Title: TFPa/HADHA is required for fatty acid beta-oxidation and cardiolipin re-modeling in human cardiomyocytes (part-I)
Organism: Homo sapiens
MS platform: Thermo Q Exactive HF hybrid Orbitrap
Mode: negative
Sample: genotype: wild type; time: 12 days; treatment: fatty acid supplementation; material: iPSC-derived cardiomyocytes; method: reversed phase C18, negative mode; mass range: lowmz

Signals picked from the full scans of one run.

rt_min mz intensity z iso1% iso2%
0.02 134.8638 7.5e5 - - -
0.02 136.8620 3.4e5 - - -
0.03 125.8989 4.3e5 - - -
0.04 189.8574 4.5e5 - - -
0.04 186.8827 1.6e5 - - -
0.05 230.9799 1.8e5 - - -
0.06 212.0186 6.4e5 - - -
0.07 100.9324 1.0e6 - - -
0.07 158.8699 2.1e5 - - -
0.08 118.9229 8.9e5 - - -
0.08 136.8905 8.4e5 - - -
0.08 117.9275 5.9e5 - - -
0.08 115.9195 5.6e5 - - -
0.08 135.8937 3.8e5 - - -
0.08 195.8102 3.7e5 - - -
0.08 197.8073 3.3e5 - - -
0.08 153.8676 2.2e5 - - -
0.08 492.1094 1.9e5 - - -
0.08 159.9383 1.7e5 - - -
0.08 200.8584 1.6e5 - - -
0.08 199.8045 1.5e5 - - -
0.08 155.8646 1.5e5 - - -
0.08 118.8985 1.5e5 - - -
0.08 160.8674 1.4e5 - - -
0.08 118.9256 1.4e5 - - -
0.08 216.8532 1.4e5 - - -
0.08 161.9127 1.4e5 - - -
0.08 344.8852 1.2e5 - - -
0.08 132.8991 1.2e5 - - -
0.08 118.9230 7.2e5 - - -
0.08 255.8221 5.8e5 - - -
0.08 132.0192 5.4e5 - - -
0.08 144.9147 2.8e5 - - -
0.08 135.9013 2.5e5 - - -
0.08 259.8159 2.0e5 - - -
0.08 201.9057 1.9e5 - - -
0.08 100.9247 1.4e5 - - -
0.08 150.8885 1.4e5 - - -
0.08 141.9201 1.2e5 - - -
0.09 100.9324 9.7e5 - - -
0.09 257.8192 6.0e5 - - -
0.09 119.9458 3.9e5 - - -
0.09 171.9097 2.5e5 - - -
0.10 144.9224 3.1e5 - - -
0.11 177.8439 2.0e5 - - -
0.14 212.0556 2.5e5 - - -
0.15 134.8935 1.1e6 - - -
0.17 127.0001 6.6e5 - - -
0.19 212.1291 6.2e5 - - -
0.19 120.0555 4.1e5 1 6 -
0.20 212.0215 3.7e5 - - -
0.21 116.9333 7.0e5 - - -
0.21 134.8939 6.7e5 - - -
0.21 106.0398 5.4e5 - - -
0.23 119.9458 4.9e5 - - -
0.23 119.0239 2.6e5 - - -
0.24 158.9745 1.1e6 - - -
0.28 134.8940 5.3e5 - - -
0.28 119.9458 4.9e5 - - -
0.33 246.9812 1.5e5 - - -
0.34 159.9746 1.8e5 - - -
0.34 243.9531 1.4e5 - - -
0.36 135.8934 5.3e5 - - -
0.36 269.0304 3.8e5 - - -
0.36 213.8792 1.6e5 - - -
0.36 218.1029 1.1e6 - - -
0.36 179.8397 1.1e6 - - -
0.36 257.8192 9.4e5 - - -
0.36 255.8222 9.4e5 - - -
0.36 367.2440 8.9e5 - - -
0.36 154.8678 8.7e5 - - -
0.36 121.9428 8.7e5 - - -
0.36 171.9461 8.6e5 - - -
0.36 231.0178 7.5e5 - - -
0.36 137.8907 7.4e5 - - -
0.36 152.8710 6.1e5 - - -
0.36 157.8617 5.7e5 - - -
0.36 161.9127 5.7e5 - - -
0.36 196.8107 5.5e5 - - -
0.36 158.8458 5.4e5 - - -
0.36 394.2632 4.7e5 - - -
0.36 150.8856 4.5e5 - - -
0.36 169.8331 4.1e5 - - -
0.36 156.8649 4.0e5 - - -
0.36 178.8581 3.9e5 - - -
0.36 194.9053 3.7e5 - - -
0.36 152.8827 3.6e5 - - -
0.36 167.8359 3.4e5 - - -
0.36 141.8670 3.3e5 - - -
0.36 203.7986 3.1e5 - - -
0.36 369.2410 3.0e5 - - -
0.36 151.8732 2.9e5 - - -
0.36 259.8161 2.9e5 - - -
0.36 492.1095 2.8e5 - - -
0.36 177.8439 2.7e5 - - -
0.36 494.1063 2.6e5 - - -
0.36 179.8599 2.0e5 - - -
0.36 138.8889 1.6e5 - - -
0.36 279.2329 1.5e5 - - -
0.36 344.8852 1.5e5 - - -
0.36 191.0557 1.3e5 - - -
0.37 189.8570 7.0e5 - - -
0.37 125.8720 2.2e5 - - -
0.38 369.0681 6.1e5 - - -
0.38 100.9448 4.9e5 - - -
0.38 212.0213 4.0e5 - - -
0.38 115.0388 2.7e5 - - -
0.38 213.8888 2.2e5 - - -
0.38 115.0025 2.0e5 - - -
0.38 411.0073 2.0e5 - - -
0.38 207.0116 1.0e6 - - -
0.38 289.1015 9.8e5 - - -
0.38 230.9966 9.6e5 - - -
0.38 390.1594 8.0e5 - - -
0.38 365.1176 8.0e5 - - -
0.38 433.0169 7.7e5 - - -
0.38 110.9745 6.4e5 - - -
0.38 199.0065 3.3e5 - - -
0.38 129.0546 3.1e5 - - -
0.38 159.1017 2.5e5 - - -
0.38 143.0703 2.2e5 - - -
0.38 211.0972 2.0e5 - - -
0.39 303.0502 1.2e6 - - -
0.39 297.0798 1.1e6 - - -
0.39 426.9679 8.7e5 - - -
0.39 407.1178 7.9e5 - - -
0.39 265.1480 7.7e5 - - -
0.39 321.2104 7.1e5 - - -
0.39 276.0772 5.7e5 - - -
0.39 248.0798 4.7e5 - - -
0.39 297.1531 4.6e5 - - -
0.39 305.0472 3.6e5 - - -
0.39 457.1373 3.4e5 - - -
0.39 226.0578 3.2e5 - - -
0.39 139.0060 2.6e5 - - -
0.39 383.1439 2.4e5 - - -
0.39 137.0234 1.9e5 - - -
0.39 487.0003 1.8e5 - - -
0.39 340.0803 1.3e5 - - -
0.39 185.0814 1.3e5 - - -
0.40 116.0704 1.0e6 - - -
0.40 293.1789 1.0e6 - - -
0.40 214.0482 9.3e5 - - -
0.40 106.0398 7.2e5 - - -
0.40 205.0520 5.5e5 - - -
0.40 246.0466 5.1e5 1 22 -
0.40 109.0395 4.9e5 - - -
0.40 186.1129 4.9e5 - - -
0.40 227.2014 4.7e5 - - -
0.40 242.0796 4.5e5 - - -
0.40 302.0660 3.3e5 - - -
0.40 125.0233 2.0e5 - - -
0.41 209.0663 1.2e6 - - -
0.41 101.0232 1.2e6 - - -
0.41 268.1039 1.0e6 - - -
0.41 131.0338 6.6e5 - - -
0.41 173.0812 6.0e5 - - -
0.41 132.0556 4.8e5 - - -
0.41 149.0445 4.2e5 - - -
0.41 111.0188 1.8e5 - - -
0.41 214.1443 1.5e5 - - -
0.41 156.0268 9.4e5 - - -
0.41 118.0497 7.2e5 - - -
0.41 296.1352 6.3e5 - - -
0.41 358.1513 6.1e5 - - -
0.41 307.0275 5.8e5 - - -
0.41 196.0585 5.6e5 - - -
0.41 505.3754 5.3e5 - - -
0.41 344.1352 5.3e5 - - -
0.41 463.3284 4.3e5 - - -
0.41 131.0451 4.3e5 - - -
0.41 262.0696 2.8e5 - - -
0.41 326.1105 2.1e5 - - -
0.42 232.9751 1.1e6 - - -
0.42 166.0501 1.0e6 - - -
0.42 234.9756 9.0e5 - - -
0.42 171.0266 7.9e5 - - -
0.42 374.9688 5.9e5 - - -
0.42 418.9741 5.5e5 - - -
0.42 336.9713 5.4e5 - - -
0.42 134.0460 4.6e5 - - -
0.42 262.9762 4.0e5 - - -
0.42 143.0835 2.9e5 - - -
0.42 122.0600 2.7e5 - - -
0.42 404.9584 2.6e5 - - -
0.42 140.5561 2.2e5 - - -
0.42 141.4776 1.2e5 - - -
0.43 130.9429 8.4e5 - - -
0.43 158.9380 5.6e5 - - -
0.43 214.0812 5.0e5 - - -
0.44 242.1760 1.2e6 1 17 -
0.44 213.0488 8.1e5 - - -
0.44 181.0087 2.9e5 - - -
0.44 104.0341 2.6e5 - - -
0.44 172.0219 2.0e5 - - -
0.44 292.9660 1.9e5 - - -
0.44 110.0348 1.8e5 - - -
0.44 289.1084 1.7e5 - - -
0.44 285.0858 1.5e5 - - -
0.44 331.0001 1.4e5 - - -
0.44 115.9195 1.0e6 - - -
0.44 259.0976 7.2e5 - - -
0.44 101.9325 5.8e5 - - -
0.44 116.9333 5.2e5 - - -
0.44 232.0589 4.6e5 - - -
0.44 255.0097 4.3e5 - - -
0.44 216.0307 3.8e5 - - -
0.44 122.0348 3.3e5 - - -
0.44 365.1395 3.2e5 - - -
0.44 233.0025 3.1e5 - - -
0.44 258.0804 2.6e5 - - -
0.44 136.0504 2.3e5 - - -
0.44 141.0520 2.1e5 - - -
0.44 198.0588 2.1e5 - - -
0.44 337.2022 1.7e5 - - -
0.44 146.0350 1.7e5 - - -
0.44 395.1499 1.6e5 - - -
0.44 154.0612 1.6e5 - - -
0.44 144.0193 1.5e5 - - -
0.44 342.0878 1.5e5 - - -
0.45 229.0867 8.0e5 1 22 -
0.45 164.0457 5.3e5 - - -
0.45 159.0555 4.8e5 - - -
0.45 123.0439 3.6e5 - - -
0.45 174.0552 3.4e5 - - -
0.45 240.9941 2.9e5 - - -
0.45 289.0870 2.6e5 - - -
0.45 192.0481 2.2e5 - - -
0.45 277.1227 1.7e5 - - -
0.45 128.9585 1.7e5 - - -
0.45 147.0442 1.7e5 - - -
0.45 172.0396 1.5e5 - - -
0.45 122.0236 1.4e5 - - -
0.45 176.0458 1.3e5 - - -
0.45 185.1177 1.3e5 - - -
0.45 133.0509 1.2e5 - - -
0.45 267.1602 1.2e5 - - -
0.45 199.1335 1.2e5 - - -
0.46 135.0441 2.7e5 - - -
0.46 261.9787 1.5e5 - - -
0.46 250.9891 1.4e5 - - -
0.46 215.8977 1.2e5 - - -
0.47 163.0326 6.4e5 - - -
0.47 132.0192 5.4e5 - - -
0.47 131.0603 4.3e5 - - -
0.47 144.0444 3.9e5 - - -
0.47 115.0753 1.7e5 - - -
0.47 208.3524 1.2e5 - - -
0.47 212.0203 5.4e5 - - -
0.47 120.0555 4.4e5 - - -
0.47 232.9752 3.2e5 - - -
0.47 335.1289 3.0e5 - - -
0.47 151.0391 2.5e5 - - -
0.47 116.0242 2.0e5 - - -
0.47 212.9267 1.4e5 - - -
0.47 211.2267 1.2e5 - - -
0.47 212.0534 1.2e5 - - -
0.48 138.0186 7.3e5 - - -
0.48 129.9746 3.3e5 - - -
0.48 129.0909 1.5e5 - - -
0.49 250.9565 2.4e5 - - -
0.49 244.1376 2.2e5 - - -
0.49 181.9733 2.2e5 - - -
0.49 254.9117 1.9e5 - - -
0.49 305.1184 1.3e5 - - -
0.49 213.1492 1.2e5 - - -
0.49 284.2677 1.2e5 - - -
0.50 150.0009 4.2e5 - - -
0.50 166.9775 3.5e5 - - -
0.50 212.0143 3.2e5 - - -
0.50 199.0760 2.3e5 - - -
0.51 239.1288 6.4e5 - - -
0.51 250.0479 3.0e5 - - -
0.51 152.0343 2.0e5 - - -
0.51 134.0713 1.3e5 - - -
0.51 227.1651 1.3e5 - - -
0.52 143.1067 4.3e5 - - -
0.52 119.0239 2.9e5 - - -
0.52 212.0557 2.0e5 - - -
0.52 160.9345 2.0e5 - - -
0.53 329.0854 4.2e5 - - -
0.53 194.9054 2.1e5 - - -
0.53 215.0324 1.5e5 - - -
0.54 365.1185 2.4e5 1 30 -
0.54 266.9890 1.6e5 - - -
0.54 171.9461 1.4e5 - - -
0.54 402.2612 3.8e5 - - -
0.54 375.2422 2.3e5 - - -
0.54 241.1806 1.2e5 - - -
0.55 185.1111 3.7e5 - - -
0.56 289.0870 1.7e5 - - -
0.57 143.9146 6.3e5 - - -
0.57 134.8935 4.3e5 - - -
0.57 122.0348 2.2e5 - - -
0.57 116.9333 2.1e5 - - -
0.57 367.2126 1.6e5 - - -
0.58 381.2286 3.2e5 1 22 -
0.58 143.9904 2.4e5 - - -
0.58 116.9713 2.3e5 - - -
0.58 173.1036 1.6e5 - - -
0.58 243.9531 1.4e5 - - -
0.58 394.2631 1.2e5 - - -
0.58 431.1928 1.2e5 1 29 -
0.59 273.0923 5.0e5 1 22 -
0.59 119.9458 3.8e5 - - -
0.59 121.9429 1.3e5 - - -
0.59 283.9688 1.3e5 - - -
0.60 239.0594 5.8e5 - - -
0.61 492.1810 9.4e5 1 30 -
0.61 117.9274 5.8e5 - - -
0.61 199.1698 2.1e5 - - -
0.61 536.2323 1.7e5 - - -
0.61 118.9257 1.5e5 - - -
0.61 109.3101 1.2e5 - - -
0.62 672.4056 3.2e5 - - -
0.62 202.9868 2.0e5 - - -
0.62 456.2482 1.9e5 - - -
0.62 232.1703 1.6e5 - - -
0.62 105.0623 6.4e5 - - -
0.62 289.1788 4.9e5 - - -
0.62 809.5197 3.6e5 - - -
0.62 105.0646 3.0e5 - - -
0.62 198.8965 1.6e5 - - -
0.63 134.8935 1.1e6 - - -
0.63 132.0192 6.8e5 - - -
0.63 108.5686 6.1e5 - - -
0.63 212.0203 5.9e5 - - -
0.63 459.2613 5.0e5 - - -
0.63 358.2126 4.3e5 - - -
0.63 102.5552 3.2e5 - - -
0.63 108.8171 3.1e5 - - -
0.63 102.5572 1.7e5 - - -
0.63 108.8193 1.5e5 - - -
0.63 105.3134 1.3e5 - - -
0.64 136.8905 4.0e5 - - -
0.64 142.0400 2.2e5 - - -
0.64 114.9328 2.6e5 - - -
0.64 156.9800 2.6e5 - - -
0.65 171.1382 9.3e5 - - -
0.65 212.1284 5.3e5 - - -
0.65 118.9230 1.8e5 - - -
0.65 181.0086 1.3e5 - - -
0.66 211.1335 1.3e5 - - -
0.66 160.9729 1.2e5 - - -
0.67 118.0035 2.9e5 - - -
0.68 619.2895 4.0e5 1 31 -
0.68 396.1458 3.0e5 1 21 -
0.68 225.1855 2.5e5 - - -
0.68 379.1562 1.5e5 - - -
0.69 233.1031 2.7e5 - - -
0.69 393.1720 2.5e5 1 12 -
0.69 369.1275 2.2e5 - - -
0.70 212.0202 5.4e5 1 12 -
0.71 374.2912 6.8e5 1 20 -
0.71 360.2756 2.2e5 - - -
0.72 285.1642 1.2e6 - - -
0.72 299.1798 1.1e6 - - -
0.72 143.9145 9.8e5 - - -
0.72 171.9097 1.3e5 - - -
0.72 197.0965 7.7e5 - - -
0.72 227.2014 7.3e5 1 13 -
0.72 271.2278 6.0e5 - - -
0.72 340.2494 6.0e5 - - -
0.72 212.0154 5.4e5 - - -
0.72 295.2278 2.3e5 - - -
0.72 162.8382 2.2e5 - - -
0.72 160.8410 2.2e5 - - -
0.72 135.8937 1.2e5 - - -
0.73 486.8980 1.1e6 - - -
0.73 472.8822 1.1e6 - - -
0.73 185.1540 9.4e5 - - -
0.73 492.8891 8.5e5 - - -
0.73 478.8733 6.7e5 - - -
0.73 434.8644 6.7e5 - - -
0.73 280.9310 6.1e5 - - -
0.73 282.9279 5.8e5 - - -
0.73 493.8668 3.3e5 - - -
0.73 464.8505 2.8e5 - - -
0.73 322.8985 2.3e5 - - -
0.73 466.8471 2.0e5 - - -
0.73 297.2436 1.8e5 - - -
0.73 489.8736 1.7e5 - - -
0.73 494.8861 1.7e5 - - -
0.74 139.0390 3.2e5 - - -
0.74 158.0349 1.4e5 - - -
0.74 369.2411 1.2e5 - - -
0.75 127.0001 7.0e5 - - -
0.75 283.9688 1.4e5 - - -
0.75 116.9712 2.4e5 - - -
0.75 121.9428 1.7e5 - - -
0.76 106.0398 5.7e5 - - -
0.77 212.0180 6.4e5 - - -
0.77 212.1345 3.6e5 - - -
0.78 143.9904 2.1e5 - - -
0.80 304.9400 1.2e5 - - -
0.81 119.9458 5.5e5 - - -
0.81 212.1280 4.0e5 - - -
0.81 212.0966 1.2e5 - - -
0.83 132.0192 5.8e5 - - -
0.86 116.9713 2.6e5 - - -
